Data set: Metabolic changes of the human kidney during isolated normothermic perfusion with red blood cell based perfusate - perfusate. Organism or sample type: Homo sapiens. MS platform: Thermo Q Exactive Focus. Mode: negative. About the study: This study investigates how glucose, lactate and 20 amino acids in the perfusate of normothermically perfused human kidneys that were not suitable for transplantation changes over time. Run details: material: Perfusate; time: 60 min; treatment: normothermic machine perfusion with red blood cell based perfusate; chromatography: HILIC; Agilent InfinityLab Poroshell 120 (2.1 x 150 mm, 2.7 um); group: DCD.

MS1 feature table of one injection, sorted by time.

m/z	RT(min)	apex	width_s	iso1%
234.872	0.64	8.0e4	39	-
236.870	0.65	5.2e4	42	-
196.903	0.66	1.1e5	41	-
239.871	0.66	5.2e4	38	-
192.911	0.69	1.3e5	56	-
287.081	0.71	6.9e4	36	-
96.977	0.73	5.7e4	68	-
96.986	0.75	8.2e4	40	-
118.004	0.78	4.3e4	42	-
167.983	0.80	3.2e4	62	-
235.953	0.83	3.1e4	43	-
157.976	0.92	3.2e4	47	-
371.055	0.92	3.7e4	47	-
134.973	0.95	9.1e4	61	-
178.963	0.95	3.1e4	47	-
172.958	1.00	2.7e5	81	-
99.006	1.00	1.0e5	67	-
190.859	1.00	3.7e4	40	-
217.878	1.00	3.6e4	46	-
101.981	1.02	5.2e4	63	-
433.140	1.03	5.2e4	4	-
200.020	1.05	7.2e4	4	-
217.976	1.07	3.7e4	3	-
140.986	1.08	6.2e4	67	-
321.210	1.09	1.8e5	4	15
210.088	1.09	1.5e5	70	-
204.981	1.09	6.2e4	5	-
222.077	1.09	4.6e4	4	-
315.974	1.09	3.3e4	4	-
156.912	1.09	3.2e4	42	-
151.040	1.10	3.0e5	4	8
197.020	1.11	4.7e4	7	-
309.174	1.11	1.1e5	4	14
350.125	1.11	7.2e4	4	-
279.163	1.11	7.1e4	4	-
365.073	1.12	6.2e4	3	21
263.132	1.12	3.2e4	4	-
188.986	1.13	1.5e5	4	-
208.926	1.13	6.3e4	4	-
353.200	1.13	5.6e4	4	-
